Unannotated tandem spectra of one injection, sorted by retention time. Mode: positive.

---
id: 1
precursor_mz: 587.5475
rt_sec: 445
MZ: [80.9123,123.0122,475.9884,558.0165,559.0178,587.5483]
i: [30,23,35,139,19,1000]

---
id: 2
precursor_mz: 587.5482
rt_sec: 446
MZ: [310.2992,475.9889,558.0148,585.4875,586.0445,587.5468]
i: [18,22,110,15,16,1000]

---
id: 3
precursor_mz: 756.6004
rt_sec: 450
MZ: [95.0569,96.0493,97.0694,133.0738,135.0910,147.0930,161.1093,177.1409,194.9823,219.1920,247.2255,259.2262,276.2547,277.2564,282.2612,294.2664,295.2748,300.2777,301.2848,340.2688,366.3229,378.3266,396.3405,397.3453,558.5218,559.5275,560.5287,561.5503,565.5167,576.5359,577.5360,587.4942,712.3854,713.3807,738.5851,739.6006]
i: [25,21,29,34,22,30,27,28,178,21,36,174,1000,286,25,103,26,220,38,21,35,34,125,34,302,105,66,27,39,145,62,41,141,44,38,43]

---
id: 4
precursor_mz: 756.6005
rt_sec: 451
MZ: [69.0318,96.0484,105.0391,108.0498,109.0710,111.0875,135.0881,147.0917,194.9842,247.2269,259.2268,260.2294,264.2496,276.2545,277.2566,294.2665,295.2677,299.0461,300.2796,301.2776,338.2966,366.3260,378.3297,396.3387,397.3366,558.5236,559.5278,560.5322,565.5168,576.5304,577.5354,711.3881,712.3849,713.3907,738.5983,739.5992]
i: [25,29,32,45,31,29,28,31,132,29,207,44,28,1000,193,103,46,24,169,39,46,47,27,125,31,229,129,62,44,119,103,36,198,32,53,31]

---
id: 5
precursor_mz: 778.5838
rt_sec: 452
MZ: [190.8814,198.9524,223.0439,225.0283,281.0383,285.0012,299.0487,355.0597,356.0638,359.0172,778.5858]
i: [28,30,41,44,33,53,93,131,25,99,1000]

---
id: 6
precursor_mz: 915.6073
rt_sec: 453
MZ: [300.2480,328.2764,645.3434,646.3443,673.3801,915.6072]
i: [23,24,59,21,50,1000]

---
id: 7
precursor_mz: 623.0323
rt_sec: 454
MZ: [125.9634,247.9177,269.9214,274.9183,287.9348,289.9307,290.9134,291.9242,329.9474,331.9431,333.9390,351.9506,353.9460,373.9576,391.9686,393.9628,395.9620,411.9743,413.9702,415.9673,455.9833,457.9789,475.9894,477.9856,478.9843,540.0037,541.0076,558.0158,559.0197,623.0320]
i: [45,40,41,50,48,82,56,45,46,144,50,96,48,49,33,246,41,34,138,134,225,74,239,408,35,1000,87,317,35,759]

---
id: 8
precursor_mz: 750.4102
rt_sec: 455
MZ: [194.9839,276.2524,579.4499,695.3401,709.3823,710.3857,711.3829,712.3845,713.3814]
i: [25,27,26,22,1000,513,550,249,29]

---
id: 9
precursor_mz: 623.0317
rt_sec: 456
MZ: [245.9203,269.9223,287.9355,289.9305,290.9153,291.9270,309.9394,311.9356,329.9465,331.9427,333.9409,351.9513,353.9445,373.9570,393.9638,413.9697,415.9662,455.9810,457.9774,475.9903,477.9847,478.9853,540.0040,541.0062,558.0150,623.0321]
i: [34,47,45,73,44,43,39,42,47,144,41,93,36,45,247,136,130,197,59,235,355,47,1000,70,339,771]

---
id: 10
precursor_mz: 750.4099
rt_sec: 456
MZ: [276.2558,579.4581,580.4629,693.3553,709.3809,710.3862,711.3835,712.3839,713.3870,750.4032]
i: [40,57,32,39,1000,509,655,213,37,25]

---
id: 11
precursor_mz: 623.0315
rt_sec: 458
MZ: [269.9225,287.9346,289.9298,290.9145,291.9265,311.9371,329.9472,331.9428,333.9412,351.9518,352.9343,353.9441,373.9576,393.9633,395.9606,413.9705,415.9652,455.9833,457.9781,475.9888,477.9853,478.9815,540.0038,541.0048,558.0156,559.0180,623.0317]
i: [53,51,81,52,47,37,47,127,45,104,36,57,46,243,38,150,156,222,56,265,403,39,1000,109,347,32,743]

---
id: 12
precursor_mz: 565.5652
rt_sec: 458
MZ: [281.2813,282.2656,283.2697,284.2821,299.2411,299.2929,300.2944,309.3135,310.2997,311.3033,327.2768,327.3269,328.3241,565.5677]
i: [138,973,225,29,38,229,38,131,1000,239,42,197,33,42]

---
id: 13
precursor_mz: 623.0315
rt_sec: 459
MZ: [125.9642,269.9229,287.9348,289.9289,290.9166,291.9260,292.9101,311.9364,329.9474,331.9431,333.9372,351.9503,353.9458,371.9610,373.9555,393.9628,395.9593,411.9739,413.9711,415.9645,416.9503,455.9819,457.9796,475.9888,477.9846,478.9748,540.0029,541.0066,558.0144,623.0317]
i: [44,54,37,78,43,44,37,48,50,127,47,93,52,37,50,263,49,35,162,144,35,199,64,238,418,37,1000,77,373,772]

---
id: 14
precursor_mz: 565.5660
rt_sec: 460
MZ: [165.1042,196.9672,281.2819,282.2664,283.2681,284.2670,299.2485,299.2967,300.2976,309.3151,310.2992,311.3013,312.3095,327.2794,327.3266,328.3258,565.5739]
i: [39,41,134,1000,294,35,46,223,81,262,959,323,52,49,160,55,55]

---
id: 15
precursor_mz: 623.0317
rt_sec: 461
MZ: [125.9632,204.9547,269.9228,287.9332,289.9290,290.9134,291.9265,311.9366,329.9460,331.9422,333.9407,351.9498,352.9332,353.9448,373.9561,391.9702,393.9629,395.9589,411.9731,413.9703,415.9650,455.9827,457.9785,475.9890,477.9839,478.9839,540.0041,541.0056,558.0150,559.0170,623.0317]
i: [47,36,65,46,80,54,37,41,37,131,50,78,34,51,39,34,244,45,35,151,135,209,51,224,389,40,1000,98,322,33,758]

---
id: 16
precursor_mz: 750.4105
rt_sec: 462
MZ: [309.2607,579.4542,693.3595,709.3831,710.3852,711.3842,712.3850,713.4033]
i: [22,29,31,1000,503,604,242,45]

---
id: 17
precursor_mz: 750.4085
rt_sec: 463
MZ: [124.0587,283.2469,513.2495,653.3170,693.3536,694.3625,695.3519,709.3828,710.3845,711.3844,712.3864,713.3865]
i: [61,24,23,34,42,23,21,1000,494,536,267,63]

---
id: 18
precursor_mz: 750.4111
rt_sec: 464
MZ: [124.0604,513.2552,625.3853,693.3463,709.3824,710.3865,711.3826,712.3823,713.3910]
i: [44,26,23,32,1000,593,579,172,44]

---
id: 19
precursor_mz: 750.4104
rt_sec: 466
MZ: [124.0584,513.2523,569.3237,693.3410,709.3816,710.3844,711.3821,712.3820,713.3830]
i: [54,23,22,29,1000,536,622,224,46]

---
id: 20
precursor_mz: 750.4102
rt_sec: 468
MZ: [124.0587,695.3544,709.3818,710.3850,711.3815,712.3828,713.3917]
i: [59,21,1000,485,477,177,34]

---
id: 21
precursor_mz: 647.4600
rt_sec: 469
MZ: [133.0744,147.0923,189.1448,291.1013,292.1106,347.1677,348.1735,385.2234,386.2214,403.2310,441.2885,442.2866,591.4023,592.4005,608.4177,609.4222,647.4593]
i: [15,78,39,100,19,167,30,28,20,53,199,106,46,16,43,21,1000]

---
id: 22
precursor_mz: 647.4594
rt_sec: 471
MZ: [147.0917,189.1435,235.0380,291.1019,292.1002,329.1644,330.1628,347.1661,348.1744,349.1721,385.2169,403.2342,441.2854,442.2888,443.2871,459.3009,479.2781,584.5025,591.3917,592.3893,608.4167,609.4260,645.3258,647.4588]
i: [68,39,23,94,29,14,16,223,35,20,30,41,145,77,16,14,20,15,57,14,89,31,19,1000]

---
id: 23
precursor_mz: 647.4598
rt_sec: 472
MZ: [147.0924,148.0958,189.1432,235.0354,291.1005,292.0999,329.1569,347.1656,348.1700,385.2227,403.2321,441.2863,442.2919,474.3047,479.2610,535.3327,591.3975,592.3979,608.4196,609.4290,645.5617,647.4589]
i: [90,15,35,38,122,13,25,144,39,38,14,190,59,17,24,15,38,13,155,54,21,1000]

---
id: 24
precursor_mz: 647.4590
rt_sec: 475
MZ: [137.0299,147.0913,148.0953,189.1415,235.0346,291.1013,329.1457,347.1691,348.1713,385.2228,403.2329,441.2892,442.2881,474.3155,530.3764,591.3905,608.4205,609.4266,645.4890,645.5443,647.4598]
i: [14,59,12,28,23,108,12,155,37,29,26,170,75,21,15,65,65,57,19,15,1000]

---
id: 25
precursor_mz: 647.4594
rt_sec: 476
MZ: [123.0126,147.0909,189.1415,190.1494,235.0347,291.1011,292.1051,329.1514,347.1669,348.1693,367.1374,385.2245,403.2285,441.2850,442.2870,479.2651,585.5261,591.3951,592.4000,608.4155,609.4246,644.3989,645.3355,645.4828,645.5497,647.4583]
i: [15,61,32,15,29,89,18,15,187,49,14,20,22,157,69,11,23,36,19,91,29,14,15,15,29,1000]

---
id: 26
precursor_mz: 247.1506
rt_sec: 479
MZ: [83.0266,107.0294,120.0538,124.0593,125.0617,148.0627,154.0488,165.0906]
i: [39,60,21,1000,56,195,27,114]

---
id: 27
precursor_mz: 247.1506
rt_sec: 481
MZ: [83.0261,107.0302,124.0592,125.0612,148.0618,149.0666,165.0908,189.0954]
i: [23,69,1000,56,260,24,103,25]

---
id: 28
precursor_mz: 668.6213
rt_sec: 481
MZ: [137.1076,209.0564,283.2493,284.2555,309.2678,311.2819,312.2859,665.3593,666.3620,668.6166]
i: [34,37,910,112,43,1000,148,84,47,253]

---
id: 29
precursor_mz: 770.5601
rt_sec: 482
MZ: [194.9839,283.2496,284.2520,285.2481,311.2838,312.2860,340.3084,341.3116,368.3423,369.3470,380.3079,408.3432,409.3409,646.5704,647.5756,770.5596]
i: [40,1000,265,45,900,161,509,74,559,112,110,68,50,134,87,801]

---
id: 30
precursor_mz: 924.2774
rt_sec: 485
MZ: [73.0113,149.0187,167.0330,223.0462,224.0476,225.0271,239.0814,281.0383,282.0401,284.9938,297.0728,298.0706,299.0528,300.0513,301.0492,303.0085,341.0116,355.0613,356.0595,357.0574,358.0613,359.0198,360.0218,361.0157,371.0934,372.0925,373.0786,416.0286,429.0824,430.0827,431.0809,445.1150,446.1102,503.1017,505.1079]
i: [68,57,69,217,31,94,76,111,43,141,56,35,240,137,50,31,54,1000,320,187,37,310,88,59,301,81,90,37,366,116,75,116,38,30,32]

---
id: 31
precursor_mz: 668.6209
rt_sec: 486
MZ: [283.2497,284.2527,295.1009,311.2833,312.2860,668.6183]
i: [954,151,33,1000,245,261]

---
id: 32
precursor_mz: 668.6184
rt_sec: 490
MZ: [254.9629,283.2495,284.2528,311.2822,312.2873,668.6151]
i: [35,913,159,1000,265,241]

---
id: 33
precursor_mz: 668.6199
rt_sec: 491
MZ: [283.2499,284.2550,311.2835,312.2855,573.4840,668.6204]
i: [871,300,1000,229,34,278]

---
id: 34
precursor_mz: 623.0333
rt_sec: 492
MZ: [125.9647,269.9223,274.9179,287.9359,289.9280,290.9154,291.9236,309.9418,311.9357,329.9487,331.9423,349.9492,351.9500,352.9339,353.9513,373.9574,391.9689,393.9621,395.9572,413.9713,415.9659,455.9813,457.9783,475.9888,477.9858,478.9855,540.0043,541.0059,558.0143,623.0317]
i: [36,49,39,38,81,49,35,36,45,38,115,35,111,37,44,53,45,253,43,194,165,213,75,242,400,34,1000,91,315,725]

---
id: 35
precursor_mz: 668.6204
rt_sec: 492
MZ: [158.9406,283.2500,284.2530,285.2560,297.2698,311.2841,312.2868,497.2741,665.5449,668.6221]
i: [35,929,189,35,42,1000,144,31,31,240]

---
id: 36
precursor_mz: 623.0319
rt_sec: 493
MZ: [245.9193,267.9273,269.9216,287.9353,289.9286,290.9131,291.9234,292.9088,311.9311,329.9458,331.9436,333.9383,349.9552,351.9507,352.9335,353.9466,371.9597,373.9530,393.9641,395.9579,413.9693,415.9649,455.9817,457.9781,475.9907,476.9908,477.9849,478.9797,540.0041,541.0068,558.0153,559.0191,623.0323]
i: [43,33,52,58,77,38,36,45,36,37,135,37,37,91,34,47,33,43,233,47,154,132,217,55,257,36,335,47,1000,95,327,34,717]

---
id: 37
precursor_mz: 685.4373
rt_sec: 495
MZ: [311.2823,685.4374]
i: [7,1000]

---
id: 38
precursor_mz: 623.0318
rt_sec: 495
MZ: [125.9645,245.9195,287.9329,289.9306,290.9165,291.9258,309.9392,311.9342,329.9479,331.9427,333.9391,351.9524,353.9451,354.9326,371.9599,373.9578,391.9643,393.9621,395.9586,411.9707,413.9688,415.9644,455.9826,457.9802,475.9896,477.9847,478.9843,540.0038,541.0065,558.0162,559.0166,623.0315]
i: [53,39,64,58,52,50,46,51,53,138,46,113,76,36,46,56,41,237,59,43,154,156,236,65,233,385,38,1000,92,232,36,776]

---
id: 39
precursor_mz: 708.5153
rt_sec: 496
MZ: [311.2784,439.1975,440.2032,495.2627,496.2659,497.2707,551.3267,552.3291,553.3289,554.3451,607.3900,608.3955,609.3965,663.4532,664.4586,665.4625,705.3641,705.4451]
i: [29,123,59,992,245,55,1000,391,88,26,843,381,77,542,263,48,26,22]

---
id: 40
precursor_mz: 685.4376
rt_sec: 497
MZ: [685.4377]
i: [1000]

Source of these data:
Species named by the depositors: Skin microbe isolates
MS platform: impact HD
Material: culture extract of skin isolate
Extract: SPE HLB, 100% MeOH elution
Medium: TSB
Setting: human skin isolate
Title: Human Skin Microbiome Isolates
Repository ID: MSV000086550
